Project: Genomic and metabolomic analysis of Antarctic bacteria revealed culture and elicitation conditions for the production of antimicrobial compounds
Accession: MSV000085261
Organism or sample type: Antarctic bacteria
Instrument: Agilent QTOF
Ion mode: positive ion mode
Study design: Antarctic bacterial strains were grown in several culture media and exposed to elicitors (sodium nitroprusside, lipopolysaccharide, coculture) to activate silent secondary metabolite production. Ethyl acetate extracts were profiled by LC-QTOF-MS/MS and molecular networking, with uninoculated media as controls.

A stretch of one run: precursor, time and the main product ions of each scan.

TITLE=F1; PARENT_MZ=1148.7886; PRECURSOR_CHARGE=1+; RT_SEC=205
# mass/charge,Relative intensity
546.3171,9
902.6451,12
1041.1315,22
1106.8389,7
1122.7201,6
1140.8258,18
1141.2463,6
1141.8070,7
1142.3914,10
1143.1044,6
1148.7881,1000

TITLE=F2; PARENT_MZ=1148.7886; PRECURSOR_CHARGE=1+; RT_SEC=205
# mass/charge,Relative intensity
322.2834,19
577.7700,8
592.3632,23
642.4939,9
661.3871,43
661.4140,11
666.3399,10
675.4216,26
820.7714,13
902.6610,8
959.4062,6
1001.7250,8
1001.7510,8
1064.8014,20
1105.7358,9
1105.8198,12
1122.7025,7
1141.5116,6
1142.4849,7
1143.8644,8
1148.7900,1000

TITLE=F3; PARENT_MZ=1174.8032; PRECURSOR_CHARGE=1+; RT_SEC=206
# mass/charge,Relative intensity
132.1030,6
581.7972,8
582.3769,6
677.3793,11
691.3848,10
1027.7167,11
1135.8148,21
1138.7596,6
1141.6864,12
1143.4445,5
1168.5667,10
1169.1696,5
1170.5295,6
1174.8065,1000

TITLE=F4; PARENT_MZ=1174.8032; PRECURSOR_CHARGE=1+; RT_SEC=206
# mass/charge,Relative intensity
332.1881,10
361.2080,18
393.2116,8
659.1834,6
659.3964,9
661.8315,12
697.3810,16
852.5239,6
888.3816,7
914.6401,9
928.6823,6
1027.7693,9
1028.7220,16
1090.8010,23
1119.9353,8
1130.7740,6
1130.8389,6
1158.7870,9
1167.5172,7
1167.6803,6
1168.2355,7
1174.8102,1000

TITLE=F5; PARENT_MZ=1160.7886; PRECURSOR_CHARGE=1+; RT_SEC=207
# mass/charge,Relative intensity
242.8018,9
446.2660,6
654.5015,10
896.6443,12
967.6923,6
1013.7047,6
1016.7121,7
1154.1083,7
1154.9542,7
1157.3998,8
1158.0350,6
1160.7900,1000

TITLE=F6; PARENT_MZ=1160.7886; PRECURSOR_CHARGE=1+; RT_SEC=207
# mass/charge,Relative intensity
332.2055,9
491.4825,8
767.5843,9
792.4529,6
838.4652,10
914.6337,6
967.6818,10
967.7248,8
1119.4435,7
1142.7938,6
1143.7709,9
1152.9398,5
1155.9062,5
1158.7992,7
1160.7894,1000

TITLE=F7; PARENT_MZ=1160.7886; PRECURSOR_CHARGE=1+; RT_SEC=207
# mass/charge,Relative intensity
261.7565,10
391.2119,14
445.2661,6
536.3016,15
592.3116,15
640.3569,11
672.3980,8
676.5640,13
700.5345,19
794.4281,8
796.4659,6
838.4499,13
852.6324,20
870.6157,11
923.6523,9
995.6874,7
1013.7374,9
1124.8237,13
1143.7903,17
1145.8217,9
1147.2971,13
1160.7881,1000

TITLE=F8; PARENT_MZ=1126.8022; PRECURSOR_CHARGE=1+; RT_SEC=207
# mass/charge,Relative intensity
315.1991,9
560.8334,12
643.3817,16
657.3951,9
661.3740,21
669.6471,9
675.3792,27
717.6066,18
774.4678,18
805.5488,8
818.8173,38
830.6277,10
954.5511,18
980.7328,8
1007.8118,8
1077.2917,28
1093.4567,9
1096.9231,9
1120.0857,8
1120.5833,9
1123.1776,8
1126.7999,1000

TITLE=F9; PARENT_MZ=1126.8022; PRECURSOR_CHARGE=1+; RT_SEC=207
# mass/charge,Relative intensity
59.0472,10
334.2059,23
496.3020,12
505.5965,12
553.4603,11
608.9799,8
625.3609,9
626.5289,10
643.3691,21
661.3953,72
662.4107,19
675.3857,8
676.4089,23
884.9438,38
918.8666,7
982.5496,6
1013.7155,12
1108.7734,10
1122.6160,8
1125.1368,6
1126.8029,1000

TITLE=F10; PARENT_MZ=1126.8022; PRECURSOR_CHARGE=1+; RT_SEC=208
# mass/charge,Relative intensity
86.0941,55
330.1690,30
398.2469,24
432.2255,27
447.2532,25
461.2630,33
474.2720,31
603.3536,28
641.3167,29
657.4092,31
661.3832,81
661.4227,30
662.3921,23
676.3063,27
676.4077,22
734.4584,22
767.5910,36
804.4772,36
850.5980,43
1013.7094,55
1109.7987,23
1126.8026,1000

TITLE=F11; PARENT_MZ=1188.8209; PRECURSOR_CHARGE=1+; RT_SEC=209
# mass/charge,Relative intensity
336.1826,6
661.3790,6
880.6894,7
1188.8259,1000

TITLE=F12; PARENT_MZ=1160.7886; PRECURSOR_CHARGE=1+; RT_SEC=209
# mass/charge,Relative intensity
776.4977,10
850.5279,7
896.6362,10
999.1381,11
1013.7183,20
1116.7455,16
1148.7590,7
1154.8378,10
1155.4961,16
1156.8245,14
1157.0514,9
1158.6014,8
1160.7899,1000

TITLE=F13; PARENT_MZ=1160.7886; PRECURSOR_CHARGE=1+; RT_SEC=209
# mass/charge,Relative intensity
108.0236,10
357.3393,21
442.2293,9
641.8286,16
968.7177,8
995.6999,10
1155.0022,7
1155.7548,16
1156.2129,11
1156.4125,14
1157.1537,13
1157.3186,26
1160.7936,1000

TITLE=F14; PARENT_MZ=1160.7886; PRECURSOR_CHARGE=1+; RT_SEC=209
# mass/charge,Relative intensity
241.1174,14
262.7386,22
376.0631,17
501.2693,45
583.3499,19
683.5270,13
794.5952,21
813.6019,30
838.4597,18
973.7055,24
1013.6944,22
1014.7625,17
1062.8873,21
1153.3811,25
1155.7075,20
1160.7939,1000

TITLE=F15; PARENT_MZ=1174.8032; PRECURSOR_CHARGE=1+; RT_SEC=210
# mass/charge,Relative intensity
504.3073,42
548.3071,14
668.5383,44
693.8244,10
838.4664,42
1107.8538,41
1160.8383,18
1168.2367,28
1169.2533,19
1174.8075,1000

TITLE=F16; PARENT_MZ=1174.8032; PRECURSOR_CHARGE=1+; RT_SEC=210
# mass/charge,Relative intensity
362.9301,99
379.1695,45
472.4024,30
773.3543,13
928.6442,45
1040.7449,33
1118.8718,17
1168.5913,26
1168.9814,40
1172.3419,18
1174.8020,1000

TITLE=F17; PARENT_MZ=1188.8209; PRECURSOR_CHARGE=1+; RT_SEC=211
# mass/charge,Relative intensity
491.2444,8
1188.8264,1000

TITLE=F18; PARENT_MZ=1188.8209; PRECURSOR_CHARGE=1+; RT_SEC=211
# mass/charge,Relative intensity
544.6483,5
1145.8322,10
1188.8270,1000

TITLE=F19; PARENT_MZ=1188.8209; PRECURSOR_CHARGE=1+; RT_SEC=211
# mass/charge,Relative intensity
439.2255,6
445.2896,8
472.2763,10
511.2405,6
647.3661,6
661.3911,6
838.4409,6
841.6589,9
881.6758,6
1004.7349,6
1041.7731,5
1170.7891,6
1183.5439,5
1188.8254,1000

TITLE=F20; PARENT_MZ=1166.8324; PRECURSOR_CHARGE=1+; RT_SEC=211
# mass/charge,Relative intensity
310.2054,25
383.2251,18
397.2511,53
419.2747,22
479.2852,21
592.3655,26
617.3611,22
625.3705,22
639.3958,20
643.3747,71
644.3799,22
661.3912,227
662.3988,59
663.4128,21
902.7048,37
907.6657,21
1064.7653,17
1136.7661,25
1136.8010,16
1138.6814,28
1161.6157,18
1166.8385,1000

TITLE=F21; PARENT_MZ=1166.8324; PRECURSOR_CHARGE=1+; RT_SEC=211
# mass/charge,Relative intensity
186.0930,24
296.1838,49
297.2089,43
409.2763,31
478.3197,59
496.3031,30
592.3571,58
643.3840,222
644.3792,30
661.3908,1000
661.7529,29
662.4016,205
663.3934,70
675.3895,62
1001.7433,33
1120.8273,27
1136.7491,24
1136.7897,71
1137.7490,46
1137.8173,56
1148.8097,48
1166.8326,912

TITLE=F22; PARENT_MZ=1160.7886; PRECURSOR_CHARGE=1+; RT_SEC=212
# mass/charge,Relative intensity
247.8097,9
288.9363,13
467.2681,8
552.6650,8
615.3627,9
675.5968,16
813.5765,7
952.1380,6
967.7256,17
1013.7054,11
1074.1281,7
1093.8258,6
1116.7793,8
1155.2841,8
1155.7073,7
1155.9541,8
1157.2596,9
1160.7896,1000

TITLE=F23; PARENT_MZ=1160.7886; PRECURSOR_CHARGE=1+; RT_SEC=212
# mass/charge,Relative intensity
83.0832,15
203.8356,8
255.1251,7
336.7167,8
654.5225,8
914.6280,23
950.7200,9
1013.7043,10
1065.6727,8
1080.7223,7
1115.8633,6
1149.6868,21
1154.1678,6
1155.1082,20
1155.5662,9
1156.8713,7
1157.9653,9
1159.2010,9
1160.7925,1000

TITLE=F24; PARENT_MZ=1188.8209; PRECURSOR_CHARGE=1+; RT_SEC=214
# mass/charge,Relative intensity
399.1387,15
838.4496,10
1107.0861,8
1183.5914,5
1184.9598,9
1186.5872,10
1188.8286,1000

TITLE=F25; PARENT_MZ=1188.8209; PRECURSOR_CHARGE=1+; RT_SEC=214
# mass/charge,Relative intensity
241.1169,15
336.1901,14
627.3607,14
751.4896,8
942.7422,9
996.7802,10
1041.7303,11
1144.7661,8
1181.1302,7
1181.9147,6
1184.3700,5
1188.8259,1000

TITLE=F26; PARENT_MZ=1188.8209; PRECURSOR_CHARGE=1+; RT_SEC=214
# mass/charge,Relative intensity
102.0891,15
334.2145,10
357.2222,28
430.9092,22
462.1794,8
484.9909,9
536.3197,28
615.4655,6
627.3414,17
839.4146,15
920.5240,8
995.7414,14
996.7618,6
997.7288,7
1016.3049,6
1090.2682,13
1133.6902,13
1182.1287,7
1182.6635,7
1183.2893,12
1185.1407,20
1188.8276,1000

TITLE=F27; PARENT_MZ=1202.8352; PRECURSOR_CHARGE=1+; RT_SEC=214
# mass/charge,Relative intensity
377.2708,7
515.2939,8
880.6389,9
880.7001,6
898.6566,8
942.7182,12
997.6814,5
1080.1877,7
1174.2241,6
1195.9380,9
1196.3632,8
1199.8695,9
1202.8385,1000

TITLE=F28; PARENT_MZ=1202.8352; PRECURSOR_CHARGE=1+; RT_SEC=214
# mass/charge,Relative intensity
332.1948,7
350.1924,17
403.2269,8
482.2144,7
532.2894,8
548.2922,10
575.3937,16
585.2982,18
606.3384,7
616.3717,6
626.5217,7
628.3837,7
630.8295,7
705.4312,15
811.6426,6
852.5035,18
898.6905,7
942.6779,13
1055.7839,24
1056.7809,10
1197.6582,8
1202.8401,1000

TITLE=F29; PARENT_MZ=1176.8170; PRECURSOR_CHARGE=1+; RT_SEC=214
# mass/charge,Relative intensity
168.1915,6
390.7064,9
431.2610,12
912.6540,6
1029.7434,5
1030.7522,8
1170.2958,7
1176.8229,1000

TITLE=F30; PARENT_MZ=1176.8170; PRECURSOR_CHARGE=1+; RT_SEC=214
# mass/charge,Relative intensity
247.1383,5
336.1793,6
380.9389,7
847.0823,7
884.6655,5
1023.9030,8
1117.4031,5
1132.5612,7
1132.8827,5
1176.8215,1000

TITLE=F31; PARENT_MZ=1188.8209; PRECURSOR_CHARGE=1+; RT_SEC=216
# mass/charge,Relative intensity
423.2459,10
661.3719,6
693.3508,10
698.3926,9
896.6693,6
1029.5883,8
1041.7537,8
1182.3551,6
1185.7819,7
1188.8229,1000

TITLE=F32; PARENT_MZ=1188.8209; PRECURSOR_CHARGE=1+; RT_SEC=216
# mass/charge,Relative intensity
183.1150,17
433.2784,8
530.3120,15
614.3443,7
896.6694,13
951.7433,7
956.4420,9
1041.7380,8
1042.7659,13
1043.3788,14
1174.5446,7
1186.8417,6
1188.8201,1000

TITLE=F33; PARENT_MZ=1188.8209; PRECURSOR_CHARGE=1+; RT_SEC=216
# mass/charge,Relative intensity
87.0411,10
224.0917,13
359.1982,6
364.1823,7
373.2180,10
548.3074,11
614.3414,23
684.3572,11
837.6541,7
896.6672,6
995.7647,25
1041.7488,15
1042.7839,11
1043.7484,7
1102.7954,9
1170.8483,8
1180.9283,5
1181.2162,10
1181.6334,6
1188.8231,1000

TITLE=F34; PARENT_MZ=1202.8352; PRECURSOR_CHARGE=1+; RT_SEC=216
# mass/charge,Relative intensity
193.1808,7
350.1970,7
457.2391,5
488.8573,7
583.4873,15
855.6526,6
897.6820,5
898.6875,7
912.7040,6
938.6832,8
948.7485,6
956.6949,9
966.7055,7
1009.7657,9
1010.7571,5
1022.7863,5
1055.7769,6
1185.8815,9
1201.0835,5
1202.8389,1000

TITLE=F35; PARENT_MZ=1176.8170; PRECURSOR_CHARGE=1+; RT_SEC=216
# mass/charge,Relative intensity
210.9061,29
536.3098,6
656.5322,7
811.6167,11
981.8156,8
1011.7354,29
1101.0737,8
1132.8030,18
1171.0459,15
1171.5010,14
1174.4498,7
1174.5094,18
1176.8188,1000

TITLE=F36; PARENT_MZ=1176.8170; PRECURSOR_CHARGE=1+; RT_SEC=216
# mass/charge,Relative intensity
592.3151,5
614.3451,6
644.9421,17
661.3964,9
675.4152,16
863.2001,13
983.7463,9
1029.7533,25
1081.5096,35
1133.8536,7
1160.4850,18
1169.1714,17
1169.4426,5
1176.8176,1000

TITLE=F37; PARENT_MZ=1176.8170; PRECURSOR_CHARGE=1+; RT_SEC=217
# mass/charge,Relative intensity
348.1832,40
441.3134,16
478.4625,21
557.3141,24
643.3759,122
657.4011,29
661.3809,47
662.6235,18
670.5255,32
675.3966,24
689.3685,39
774.4819,26
830.6286,26
868.6941,22
894.5045,21
1012.7443,14
1015.7762,14
1112.7273,15
1141.9368,17
1170.4125,18
1170.9448,22
1176.8259,1000

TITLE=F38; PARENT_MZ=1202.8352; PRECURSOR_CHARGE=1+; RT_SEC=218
# mass/charge,Relative intensity
336.1895,28
534.2932,15
576.5602,46
1007.4609,7
1012.7250,32
1055.7493,6
1158.7762,20
1184.7937,6
1195.1824,7
1196.4371,16
1202.8364,1000

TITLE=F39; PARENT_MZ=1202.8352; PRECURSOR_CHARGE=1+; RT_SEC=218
# mass/charge,Relative intensity
244.2794,18
322.2011,17
447.2937,15
493.2637,5
645.3721,10
809.6351,10
810.4658,22
852.4855,10
912.4843,7
957.6732,13
974.6166,14
1055.7469,14
1072.5334,6
1158.7764,10
1161.8181,50
1169.7488,5
1195.2413,7
1195.7444,12
1195.8271,5
1197.6813,6
1200.9780,6
1202.8406,1000

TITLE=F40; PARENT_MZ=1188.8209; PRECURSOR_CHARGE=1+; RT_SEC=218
# mass/charge,Relative intensity
268.0528,18
334.2144,23
570.3071,8
646.6812,9
806.8483,7
899.6549,10
951.7136,5
1001.8678,11
1041.7500,11
1132.6885,5
1147.5187,8
1183.7823,5
1188.8217,1000

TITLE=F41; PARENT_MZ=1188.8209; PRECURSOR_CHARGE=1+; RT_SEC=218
# mass/charge,Relative intensity
241.2620,12
247.1027,5
390.2007,10
530.3297,17
898.6864,8
906.3456,12
1144.8135,17
1164.5510,6
1182.7819,10
1184.4115,8
1188.8241,1000

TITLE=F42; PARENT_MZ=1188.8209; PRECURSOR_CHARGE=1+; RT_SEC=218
# mass/charge,Relative intensity
360.1827,10
437.2257,12
501.2518,7
559.3418,8
570.3461,16
580.4570,21
604.1514,8
688.5590,13
935.0577,12
942.7115,11
960.2417,14
995.7513,12
1041.7571,25
1042.7422,8
1134.3545,23
1144.7532,7
1144.8009,26
1145.7758,7
1158.8010,9
1182.1041,10
1184.4471,8
1188.8221,1000

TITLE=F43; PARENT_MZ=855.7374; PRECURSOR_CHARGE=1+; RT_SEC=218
# mass/charge,Relative intensity
554.4868,22
855.7399,1000

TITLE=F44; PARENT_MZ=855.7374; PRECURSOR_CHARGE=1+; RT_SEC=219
# mass/charge,Relative intensity
151.1124,8
487.5591,7
703.3779,5
781.7314,14
821.7697,11
855.7405,1000

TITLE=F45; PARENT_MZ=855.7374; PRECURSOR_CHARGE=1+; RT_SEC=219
# mass/charge,Relative intensity
71.0838,10
99.0797,13
247.2048,15
297.2014,8
311.2891,7
311.8571,7
581.8600,11
661.0763,6
729.6126,8
851.5400,7
855.7418,1000

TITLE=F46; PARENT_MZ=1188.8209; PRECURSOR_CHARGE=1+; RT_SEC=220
# mass/charge,Relative intensity
354.2027,7
429.9254,9
502.1413,8
626.3813,9
820.4649,10
974.8943,22
995.7332,14
997.9736,19
1041.7625,19
1044.9111,7
1116.2332,13
1147.3881,13
1181.0354,6
1181.7037,13
1183.7700,10
1188.8241,1000

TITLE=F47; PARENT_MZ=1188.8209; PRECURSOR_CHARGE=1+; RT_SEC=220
# mass/charge,Relative intensity
375.2251,7
501.2612,8
522.6725,8
627.3950,8
639.3394,7
727.5515,9
968.6888,9
997.7941,21
1079.6539,5
1144.7784,17
1170.8025,8
1182.3429,7
1182.5687,7
1188.8223,1000

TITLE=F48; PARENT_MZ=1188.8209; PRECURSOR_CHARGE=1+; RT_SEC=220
# mass/charge,Relative intensity
105.1022,13
109.0991,6
264.1310,6
333.6648,9
399.9054,14
682.5619,12
710.7397,9
795.6163,19
796.6573,10
896.6773,14
898.6577,6
942.6868,7
942.8994,12
1014.0581,6
1041.7466,18
1126.7898,11
1144.7797,24
1149.4052,21
1180.9406,7
1183.5389,5
1188.8231,1000

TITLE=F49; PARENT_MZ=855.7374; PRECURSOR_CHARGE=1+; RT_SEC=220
# mass/charge,Relative intensity
431.4821,7
715.5862,5
716.1144,6
825.9015,6
855.7387,1000

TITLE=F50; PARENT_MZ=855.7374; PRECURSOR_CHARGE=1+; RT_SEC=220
# mass/charge,Relative intensity
311.2860,9
312.3010,13
850.3257,7
855.7413,1000

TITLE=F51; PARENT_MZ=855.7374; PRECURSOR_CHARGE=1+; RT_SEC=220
# mass/charge,Relative intensity
163.1091,14
247.2086,8
291.2251,13
311.2916,39
312.3773,5
418.2265,13
581.5393,12
855.7394,1000

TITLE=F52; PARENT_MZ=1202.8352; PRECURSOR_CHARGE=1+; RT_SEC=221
# mass/charge,Relative intensity
236.2998,6
305.9262,8
380.7037,6
501.3528,6
614.3339,10
626.3359,8
672.4782,12
938.6895,7
1055.7804,6
1146.8018,6
1195.7565,9
1200.0289,5
1202.8363,1000

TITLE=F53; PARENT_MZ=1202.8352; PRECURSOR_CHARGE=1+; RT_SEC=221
# mass/charge,Relative intensity
154.0833,9
407.9492,5
457.2832,15
881.7061,10
910.6871,12
1010.7487,28
1148.9476,22
1155.6338,7
1162.4526,8
1190.3550,5
1195.2345,11
1196.1331,8
1196.4501,7
1197.3491,8
1202.8374,1000

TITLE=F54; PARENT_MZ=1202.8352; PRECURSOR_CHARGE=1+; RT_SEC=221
# mass/charge,Relative intensity
548.3155,13
561.9121,23
661.3606,11
691.3671,13
696.5775,17
697.3925,11
763.3573,15
791.3321,11
889.0935,16
908.0613,9
920.5136,10
921.5349,14
972.7227,12
1009.8117,13
1010.7681,11
1011.8013,37
1055.7478,32
1158.7775,10
1158.8159,26
1174.4640,21
1184.4006,10
1202.8363,1000

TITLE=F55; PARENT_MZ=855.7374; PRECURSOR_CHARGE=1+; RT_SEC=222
# mass/charge,Relative intensity
314.2641,6
837.7294,7
850.3769,5
851.1293,9
851.4562,6
852.3342,6
853.5143,6
855.7427,1000

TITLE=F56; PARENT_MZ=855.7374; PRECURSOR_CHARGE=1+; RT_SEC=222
# mass/charge,Relative intensity
529.5261,8
855.7413,1000

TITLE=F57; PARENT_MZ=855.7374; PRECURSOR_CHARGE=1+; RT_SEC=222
# mass/charge,Relative intensity
57.0304,18
71.0830,11
119.0914,6
192.9428,18
297.2086,28
311.2928,39
312.3008,8
497.2647,6
554.5193,8
657.4546,9
728.6703,13
851.2140,7
853.3439,5
855.7401,1000

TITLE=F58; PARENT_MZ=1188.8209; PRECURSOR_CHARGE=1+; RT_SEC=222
# mass/charge,Relative intensity
275.2429,13
354.1935,7
690.6425,19
837.6694,12
1134.8904,13
1170.8275,20
1181.9867,5
1182.2601,12
1182.6176,7
1185.2345,16
1186.5493,7
1188.8215,1000

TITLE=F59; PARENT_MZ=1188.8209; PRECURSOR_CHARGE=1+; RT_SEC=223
# mass/charge,Relative intensity
369.1763,17
380.2111,14
504.2603,10
530.3297,7
601.3749,7
997.7070,12
1041.7498,22
1043.8258,8
1163.6105,10
1183.1044,10
1188.8196,1000

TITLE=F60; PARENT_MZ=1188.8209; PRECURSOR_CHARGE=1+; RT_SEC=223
# mass/charge,Relative intensity
318.2133,44
322.2008,29
324.1862,11
332.1889,22
400.6523,16
592.8782,45
614.3386,29
615.3618,10
682.5496,10
746.7772,14
790.6648,17
880.7000,11
910.3348,10
1041.7500,17
1042.7334,10
1043.7489,11
1145.7803,16
1148.8525,12
1181.4874,10
1181.9504,12
1183.1876,13
1188.8184,1000

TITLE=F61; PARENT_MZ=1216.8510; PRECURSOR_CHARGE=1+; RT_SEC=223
# mass/charge,Relative intensity
64.9546,9
1216.8568,1000

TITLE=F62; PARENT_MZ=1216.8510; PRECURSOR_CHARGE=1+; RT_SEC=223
# mass/charge,Relative intensity
332.2005,5
1216.8583,1000

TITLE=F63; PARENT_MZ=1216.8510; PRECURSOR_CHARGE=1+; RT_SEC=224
# mass/charge,Relative intensity
421.3088,11
512.3273,12
556.3046,14
615.3676,10
680.6805,7
683.6309,14
691.3929,17
710.5734,6
723.0854,15
838.4657,8
926.6818,8
979.7412,12
1026.7935,13
1051.7699,6
1069.7795,10
1162.8779,16
1189.3583,7
1198.8187,6
1209.0048,11
1209.5698,7
1213.9827,6
1216.8546,1000
